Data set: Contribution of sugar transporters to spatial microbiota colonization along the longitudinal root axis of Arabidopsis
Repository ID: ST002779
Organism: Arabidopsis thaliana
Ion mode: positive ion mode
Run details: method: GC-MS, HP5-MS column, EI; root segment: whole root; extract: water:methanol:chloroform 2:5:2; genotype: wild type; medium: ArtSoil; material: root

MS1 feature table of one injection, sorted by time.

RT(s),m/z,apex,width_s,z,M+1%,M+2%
1030,268.993,3.4e3,1,-,-,-
1030,248.988,3.1e3,2,-,-,-
1036,368.162,3.3e3,1,1,36,18
1036,218.101,1.6e4,2,1,23,-
1038,78.023,4.9e3,22,-,-,-
1039,281.049,3.2e3,14,-,-,-
1045,393.158,4.1e3,1,1,33,-
1047,98.059,3.5e3,2,-,-,-
1049,319.154,1.2e4,2,1,30,17
1049,205.104,5.7e3,3,-,-,-
1049,129.069,3.4e3,3,-,-,-
1049,157.066,3.3e3,2,-,-,-
1049,133.064,8.1e3,3,-,-,-
1050,290.121,2.6e4,3,1,26,12
1050,217.103,1.2e4,3,1,26,-
1050,117.037,3.1e3,4,-,-,-
1053,217.093,4.7e3,2,-,-,-
1055,221.082,1.5e4,2,1,24,13
1055,369.118,5.3e3,2,1,39,24
1055,295.100,7.6e3,2,1,29,18
1056,245.100,5.2e3,2,1,27,-
1056,319.153,4.5e3,2,1,25,17
1056,217.096,6.4e3,6,-,-,-
1056,292.131,3.2e3,3,-,-,-
1060,355.335,6.3e3,2,1,30,-
1061,204.097,9.9e3,4,-,-,-
1062,217.103,1.6e4,3,1,26,12
1062,129.035,4.7e3,2,-,-,-
1062,218.106,4.4e3,3,-,-,-
1062,449.222,3.2e3,2,-,-,-
1063,299.069,2.4e4,2,1,22,13
1063,459.161,5.5e3,2,1,40,35
1063,129.068,4.3e3,2,-,-,-
1063,357.110,6.8e3,2,1,28,-
1063,387.139,2.3e4,2,1,34,20
1063,471.159,3.3e3,2,1,48,23
1063,247.114,3.3e3,2,1,22,-
1064,217.097,5.9e3,1,-,-,-
1066,72.043,7.0e3,4,-,-,-
1068,204.097,7.9e3,3,-,-,-
1068,357.109,3.2e4,2,1,27,13
1068,217.104,2.4e4,2,1,25,11
1068,471.159,2.0e4,2,1,37,22
1068,160.077,1.4e4,2,-,-,-
1068,129.069,1.1e4,2,-,-,-
1068,129.035,1.0e4,2,-,-,-
1068,157.066,8.9e3,2,-,-,-
1068,133.013,7.5e3,2,-,-,-
1068,131.039,7.1e3,2,1,16,-
1068,211.000,6.8e3,2,1,15,10
1068,161.083,5.4e3,2,-,-,-
1068,103.055,5.2e3,2,-,-,-
1068,101.041,4.7e3,2,-,-,-
1068,189.074,3.9e3,3,-,-,-
1068,117.034,3.8e3,2,-,-,-
1068,105.070,3.7e3,2,-,-,-
1068,147.172,3.3e3,5,-,-,-
1068,407.193,3.1e3,2,1,36,17
1068,247.115,1.6e4,2,1,22,10
1068,314.091,8.3e3,2,-,-,-
1068,191.090,7.1e3,2,1,19,-
1068,130.068,5.9e3,2,-,-,-
1068,133.049,5.4e3,2,-,-,-
1068,89.041,5.4e3,2,1,11,-
1068,101.039,4.6e3,2,-,-,-
1068,283.039,4.2e3,2,1,32,48
1068,341.072,4.0e3,1,-,-,-
1068,225.050,3.9e3,2,-,-,-
1072,470.144,3.3e3,2,1,50,22
1073,217.094,5.4e3,2,-,-,-
1074,285.276,5.5e3,2,1,20,-
1074,69.069,3.4e3,2,-,-,-
1074,417.165,4.7e3,2,-,-,-
1075,315.099,7.4e3,3,1,30,17
1075,217.099,7.3e3,3,-,-,-
1076,387.139,2.3e4,2,1,32,22
1076,471.159,3.5e3,1,1,42,-
1076,247.115,3.2e3,2,-,-,-
1076,299.068,1.6e4,2,1,22,15
1076,357.109,5.4e3,2,1,27,14
1079,129.055,5.7e3,2,-,-,-
1080,217.096,5.8e3,2,-,-,-
1083,292.131,8.1e3,2,1,27,14
1083,305.137,5.7e3,2,1,25,19
1083,129.069,4.0e3,2,-,-,-
1084,217.103,1.7e4,2,1,24,-
1084,204.098,1.1e4,2,-,-,-
1084,375.144,5.0e3,2,1,29,20
1084,219.115,3.5e3,1,-,-,-
1086,116.052,3.5e3,2,-,-,-
1086,128.052,3.2e3,2,-,-,-
1086,129.037,3.3e3,2,-,-,-
1087,371.115,3.7e3,1,-,-,-
1087,295.101,2.5e4,2,1,32,17
1087,415.035,2.2e4,2,-,-,-
1087,266.999,1.9e4,2,1,26,20
1087,149.054,1.7e4,2,-,-,-
1087,326.969,1.4e4,2,-,-,-
1087,369.118,1.2e4,2,-,-,-
1087,324.987,1.1e4,2,1,35,-
